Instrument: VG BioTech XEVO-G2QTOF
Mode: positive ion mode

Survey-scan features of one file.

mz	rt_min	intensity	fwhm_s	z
153.126	7.42	2.3e2	2	-
186.956	7.42	2.1e2	5	-
527.235	7.43	2.5e2	1	-
141.983	7.43	1.8e2	2	-
128.949	7.43	1.6e2	5	-
182.962	7.43	1.3e2	6	-
112.521	7.44	2.3e2	7	-
148.060	7.44	1.9e2	2	-
516.336	7.44	1.8e2	3	-
436.250	7.45	2.7e2	3	-
140.994	7.45	1.7e2	6	-
139.986	7.45	1.7e2	1	-
153.130	7.45	2.0e2	15	-
253.218	7.45	1.7e2	2	-
580.328	7.45	1.4e2	1	-
91.505	7.46	2.0e2	4	-
111.521	7.46	3.3e2	4	-
158.002	7.49	3.9e2	6	-
251.195	7.49	1.6e2	4	-
519.242	7.49	2.3e2	4	-
171.142	7.50	1.6e2	5	-
163.036	7.50	1.5e2	5	-
186.982	7.51	2.2e2	5	-
295.227	7.51	1.8e2	2	-
186.978	7.52	2.5e2	7	-
169.975	7.52	2.3e2	6	-
156.988	7.52	1.8e2	2	-
130.969	7.52	1.5e2	4	-
269.209	7.52	1.2e2	2	-
90.508	7.52	3.6e2	3	-
165.983	7.52	1.7e2	1	-
102.013	7.52	1.4e2	2	-
110.019	7.53	3.7e2	7	-
113.016	7.53	2.0e2	2	-
131.533	7.53	1.2e2	2	-
141.982	7.53	2.1e2	2	-
295.220	7.53	1.2e2	3	-
453.256	7.54	2.3e2	3	-
91.503	7.54	1.8e2	1	-
532.327	7.54	1.3e2	1	-
156.993	7.54	1.8e2	1	-
158.004	7.55	3.4e2	4	-
199.170	7.55	1.7e2	3	-
498.271	7.55	1.7e2	1	-
143.041	7.55	1.6e2	1	-
111.518	7.55	1.6e2	1	-
130.050	7.55	1.5e2	3	-
111.524	7.55	2.7e2	2	-
149.930	7.55	2.1e2	1	-
147.932	7.56	1.8e2	9	-
269.210	7.56	1.3e2	4	-
139.985	7.56	2.3e2	2	-
148.059	7.57	1.5e2	9	-
316.277	7.57	3.1e2	3	-
532.306	7.58	1.9e2	3	-
147.928	7.58	1.9e2	2	-
90.505	7.58	4.4e2	1	-
130.050	7.58	2.1e2	3	-
496.253	7.59	1.6e2	2	-
223.988	7.59	1.4e2	5	-
158.004	7.60	3.4e2	2	-
91.502	7.60	1.9e2	7	-
128.951	7.60	1.5e2	2	-
186.951	7.60	1.5e2	3	-
153.127	7.62	2.2e2	9	-
171.139	7.62	1.8e2	3	-
197.155	7.62	2.1e2	4	-
130.967	7.62	2.4e2	1	-
113.016	7.62	2.1e2	6	-
251.199	7.62	1.6e2	2	-
148.064	7.62	1.5e2	4	-
167.141	7.62	1.4e2	3	-
188.959	7.63	1.5e2	7	-
199.173	7.63	1.4e2	5	-
111.521	7.66	4.7e2	2	-
163.037	7.66	2.4e2	5	-
156.990	7.66	2.2e2	3	-
186.977	7.66	1.6e2	2	-
195.995	7.66	1.5e2	3	-
498.272	7.66	1.4e2	3	-
251.202	7.66	1.5e2	4	-
188.953	7.67	2.7e2	2	-
141.981	7.67	1.5e2	3	-
488.299	7.67	1.3e2	4	-
453.266	7.67	2.0e2	2	-
112.518	7.68	2.0e2	2	-
213.182	7.68	1.4e2	2	-
110.019	7.69	3.2e2	2	-
186.981	7.69	2.1e2	1	-
154.991	7.69	1.7e2	4	-
91.506	7.69	1.6e2	1	-
163.040	7.69	3.0e2	1	-
190.955	7.69	2.2e2	2	-
253.219	7.69	1.9e2	3	-
128.952	7.70	1.7e2	4	-
295.230	7.70	1.4e2	2	-
186.955	7.71	2.0e2	2	-
131.535	7.71	1.6e2	1	-
156.991	7.71	1.3e2	2	-
130.966	7.72	1.7e2	3	-
199.165	7.72	1.2e2	3	-
158.009	7.73	1.8e2	2	-
141.980	7.73	1.5e2	4	-
197.153	7.73	1.4e2	2	-
186.958	7.73	1.3e2	2	-
130.007	7.73	2.5e2	10	-
148.063	7.73	2.0e2	2	-
131.537	7.73	1.8e2	1	-
213.183	7.73	1.5e2	2	-
293.214	7.73	1.3e2	3	-
279.233	7.73	1.5e2	1	-
153.129	7.73	1.4e2	3	-
85.076	7.73	1.2e2	2	-
188.958	7.74	2.2e2	3	-
190.957	7.74	1.8e2	4	-
128.948	7.74	1.3e2	4	-
169.979	7.74	1.9e2	4	-
140.999	7.75	1.3e2	2	-
511.197	7.75	1.9e2	3	-
188.954	7.75	1.6e2	2	-
130.010	7.75	2.5e2	5	-
186.984	7.76	2.2e2	3	-
156.993	7.76	1.4e2	4	-
153.125	7.76	1.3e2	2	-
223.991	7.76	1.8e2	9	-
94.045	7.76	1.5e2	2	-
163.044	7.77	1.9e2	2	-
140.994	7.77	1.6e2	3	-
181.158	7.77	2.2e2	3	-
91.501	7.77	1.8e2	2	-
269.212	7.77	2.7e2	6	-
452.247	7.77	2.2e2	2	-
141.984	7.78	2.3e2	4	-
213.185	7.78	1.9e2	5	-
90.505	7.79	3.3e2	2	-
281.250	7.79	2.0e2	2	-
195.994	7.79	1.5e2	4	-
113.017	7.79	2.8e2	6	-
469.260	7.79	2.4e2	4	-
433.239	7.79	1.9e2	6	-
130.967	7.80	1.6e2	5	-
148.062	7.80	2.3e2	2	-
225.187	7.80	1.3e2	4	-
197.153	7.80	2.3e2	4	-
158.002	7.83	3.7e2	6	-
147.932	7.83	1.9e2	6	-
169.087	7.83	1.3e2	3	-
199.169	7.85	1.8e2	7	-
130.006	7.85	2.7e2	8	-
102.034	7.85	2.0e2	1	-
181.158	7.85	1.6e2	2	-
128.950	7.85	1.6e2	2	-
149.931	7.85	2.1e2	4	-
91.502	7.85	2.0e2	4	-
451.242	7.85	1.6e2	3	-
253.219	7.85	1.4e2	1	-
297.240	7.86	1.4e2	5	-
428.323	7.87	1.2e2	1	-
110.023	7.87	1.8e2	1	-
169.978	7.87	1.8e2	2	-
213.185	7.88	2.2e2	3	-
163.149	7.88	1.5e2	3	-
112.522	7.89	1.5e2	1	-
182.959	7.89	1.4e2	3	-
110.017	7.89	1.4e2	2	-
153.126	7.89	1.3e2	5	-
149.930	7.89	1.8e2	11	-
110.020	7.90	3.1e2	3	-
223.990	7.90	2.3e2	1	-
156.992	7.90	1.7e2	2	-
163.040	7.91	3.4e2	1	-
158.001	7.91	2.8e2	2	-
114.016	7.91	1.3e2	3	-
199.170	7.92	2.5e2	1	-
186.953	7.92	1.9e2	1	-
269.215	7.93	1.8e2	1	-
153.126	7.93	1.6e2	5	-
213.180	7.93	1.5e2	6	-
188.955	7.93	2.0e2	3	-
131.533	7.93	1.8e2	4	-
153.129	7.93	1.5e2	5	-
517.343	7.94	2.8e2	6	-
618.332	7.94	1.3e2	5	-
158.004	7.94	3.3e2	6	-
148.062	7.94	1.7e2	7	-
268.183	7.94	1.3e2	5	-
454.279	7.96	4.1e2	5	-
958.571	7.96	2.3e2	4	-
123.082	7.96	2.1e2	5	-
169.977	7.96	1.8e2	9	-
123.080	7.97	4.6e2	4	-
90.505	7.97	4.2e2	12	-
275.611	7.97	4.2e2	4	-
417.241	7.97	3.8e2	5	-
986.598	7.97	3.6e2	5	-
276.605	7.97	2.3e2	4	-
963.519	7.97	1.9e2	4	-
155.086	7.97	1.5e2	5	-
517.333	8.00	3.4e2	6	-
102.033	8.00	1.4e2	6	-
102.013	8.00	1.4e2	5	-
417.250	8.00	1.4e2	6	-
269.210	8.00	1.2e2	6	-
139.988	8.01	4.2e2	6	-
268.178	8.01	1.7e2	5	-
140.995	8.01	1.6e2	7	-
437.265	8.01	2.2e2	3	-
91.501	8.01	1.8e2	4	-
163.039	8.02	2.6e2	8	-
157.999	8.02	2.3e2	6	-
195.993	8.02	1.4e2	4	-
281.245	8.02	2.5e2	3	-
110.020	8.02	2.2e2	10	-
190.958	8.02	1.8e2	2	-
147.933	8.03	1.6e2	1	-
188.959	8.03	1.5e2	2	-
158.004	8.03	3.0e2	3	-
130.049	8.03	2.6e2	6	-
213.185	8.04	1.6e2	7	-
223.984	8.04	1.9e2	1	-
199.170	8.04	1.8e2	5	-
141.981	8.04	1.3e2	7	-
156.991	8.04	2.4e2	6	-
186.982	8.05	2.4e2	6	-
128.951	8.05	1.4e2	2	-
147.929	8.05	2.0e2	9	-
91.505	8.05	1.6e2	8	-
148.059	8.06	1.8e2	4	-
223.991	8.06	2.3e2	4	-
211.169	8.06	1.2e2	3	-
297.242	8.06	1.2e2	5	-
267.178	8.07	1.6e2	1	-
130.049	8.07	2.6e2	1	-
130.008	8.07	2.0e2	3	-
281.255	8.08	1.8e2	2	-
186.958	8.08	1.6e2	6	-
188.957	8.08	1.5e2	5	-
149.932	8.08	1.4e2	5	-
141.989	8.08	1.3e2	2	-
132.531	8.08	1.7e2	2	-
149.928	8.09	1.4e2	3	-
165.981	8.09	1.2e2	2	-
147.929	8.09	2.7e2	1	-
253.213	8.09	1.4e2	2	-
182.961	8.10	1.9e2	7	-
148.060	8.10	1.8e2	1	-
199.170	8.10	1.8e2	4	-
130.052	8.11	2.0e2	2	-
190.958	8.11	1.9e2	3	-
139.987	8.12	3.6e2	7	-
251.203	8.12	2.2e2	4	-
158.002	8.12	3.5e2	4	-
129.127	8.12	3.3e2	4	-
449.230	8.12	2.7e2	4	1
130.966	8.12	1.4e2	4	-
279.235	8.12	1.3e2	3	-
101.071	8.12	1.3e2	5	-
90.505	8.13	4.4e2	3	-
269.189	8.16	2.5e2	5	-
169.087	8.16	2.1e2	4	-
493.239	8.16	1.5e2	4	-
130.004	8.16	1.3e2	3	-
472.304	8.16	2.8e2	5	-
111.518	8.16	1.8e2	3	-
143.038	8.16	1.5e2	6	-
498.326	8.17	3.3e2	1	1
130.048	8.17	2.0e2	1	-
500.340	8.17	1.8e2	3	-
142.993	8.17	1.2e2	3	-
491.223	8.17	3.8e2	1	-
158.961	8.17	3.8e2	8	-
297.238	8.17	1.6e2	4	-
419.257	8.17	3.1e2	5	-
267.173	8.17	2.4e2	6	-
295.229	8.17	1.9e2	2	-
285.191	8.17	1.7e2	2	-
471.291	8.17	1.5e2	2	-
160.983	8.17	1.4e2	2	-
407.223	8.17	1.4e2	2	-
486.286	8.18	4.2e2	4	-
288.124	8.18	2.4e2	3	-
514.316	8.18	4.4e2	3	-
281.244	8.18	2.7e2	2	-
233.189	8.19	2.8e2	3	-
111.524	8.19	2.3e2	4	-
417.248	8.19	1.7e2	3	-
213.182	8.19	1.6e2	3	-
470.282	8.20	3.1e2	4	-
147.929	8.20	1.5e2	4	-
487.280	8.20	1.8e2	3	-
307.229	8.20	1.6e2	2	-
514.304	8.20	2.1e2	3	-
148.059	8.20	2.0e2	3	-
149.931	8.20	1.9e2	4	-
91.503	8.20	1.8e2	1	-
295.226	8.20	1.4e2	3	-
114.016	8.21	1.6e2	2	-
484.304	8.21	1.6e2	2	-
130.051	8.21	1.3e2	3	-
112.518	8.21	3.8e2	1	-
265.159	8.21	2.6e2	7	-
156.990	8.22	2.0e2	1	-
195.993	8.22	1.8e2	3	-
186.954	8.22	1.8e2	2	-
272.109	8.22	1.6e2	2	-
269.208	8.22	1.5e2	2	-
507.224	8.22	1.3e2	2	-
90.507	8.22	4.2e2	1	-
186.982	8.22	2.4e2	1	-
279.229	8.22	2.0e2	5	-
148.062	8.22	2.6e2	1	-
470.272	8.22	2.2e2	2	-
165.984	8.22	1.6e2	2	-
141.980	8.22	1.3e2	2	-
469.267	8.22	1.3e2	2	-
469.279	8.23	2.7e2	1	-
190.955	8.23	1.5e2	4	-
131.533	8.24	1.9e2	3	-
525.249	8.24	1.9e2	3	-
486.277	8.24	1.6e2	2	-
101.070	8.24	1.3e2	2	-
251.198	8.24	2.2e2	4	-
158.003	8.25	3.5e2	5	-
147.932	8.25	2.0e2	2	-
169.083	8.26	1.9e2	2	-
141.982	8.26	1.9e2	2	-
130.008	8.26	1.8e2	4	-
158.001	8.27	3.0e2	2	-
163.040	8.27	2.5e2	5	-
223.986	8.27	1.8e2	2	-
435.243	8.27	1.7e2	2	-
171.145	8.27	1.5e2	2	-
490.312	8.28	1.7e2	1	-
267.174	8.28	2.8e2	4	-
148.059	8.28	2.1e2	1	-
171.101	8.28	2.1e2	1	-
169.088	8.28	1.6e2	2	-
295.230	8.29	1.5e2	3	-
186.981	8.29	3.4e2	3	-
113.016	8.29	2.9e2	7	-
223.989	8.29	1.4e2	6	-
128.948	8.29	1.3e2	4	-
285.182	8.30	2.5e2	3	-
158.960	8.30	4.3e2	7	-
285.191	8.30	2.0e2	4	-
281.254	8.30	1.9e2	1	-
251.202	8.30	1.5e2	3	-
110.020	8.33	4.0e2	3	-
91.504	8.33	2.7e2	4	-
281.244	8.33	2.7e2	2	-
169.090	8.33	1.6e2	3	-
293.213	8.33	1.6e2	5	-
148.058	8.33	1.8e2	4	-
186.976	8.33	1.4e2	2	-
111.117	8.34	3.5e2	3	-
297.237	8.34	2.2e2	3	-
114.015	8.34	1.4e2	1	-
156.992	8.35	2.4e2	5	-
149.931	8.35	1.9e2	7	-
279.230	8.35	1.6e2	1	-
169.084	8.35	2.2e2	4	-
158.004	8.35	2.8e2	2	-
186.958	8.35	1.7e2	1	-
227.197	8.36	1.6e2	2	-
190.962	8.36	1.4e2	2	-
227.206	8.36	1.3e2	2	-
251.161	8.36	1.2e2	2	-
148.062	8.37	2.6e2	1	-
165.981	8.37	1.5e2	2	-
147.932	8.37	1.7e2	3	-
130.049	8.37	1.5e2	9	-
131.534	8.37	2.1e2	4	-
367.145	8.37	2.1e2	1	-
132.530	8.37	1.8e2	2	-
195.994	8.38	1.3e2	2	-
281.247	8.38	4.2e2	2	-
199.167	8.38	1.7e2	2	-
94.043	8.38	1.4e2	3	-
156.989	8.38	2.4e2	7	-
169.977	8.38	1.9e2	3	-
251.199	8.38	1.5e2	3	-
279.232	8.39	2.8e2	2	-
182.962	8.39	1.7e2	3	-
223.983	8.39	1.5e2	1	-
163.039	8.40	3.3e2	7	-
325.240	8.40	2.8e2	2	-
353.268	8.40	2.9e2	4	-
281.241	8.40	2.1e2	1	-
297.235	8.40	1.4e2	1	-
158.001	8.41	2.8e2	9	-
186.986	8.41	1.6e2	1	-
148.057	8.41	1.4e2	1	-
213.184	8.41	1.8e2	4	-
251.196	8.42	1.8e2	1	-
94.047	8.43	1.4e2	1	-
91.503	8.43	2.1e2	5	-
158.964	8.43	2.0e2	1	-
165.985	8.43	1.6e2	2	-
147.928	8.44	1.6e2	3	-
279.240	8.44	1.4e2	2	-
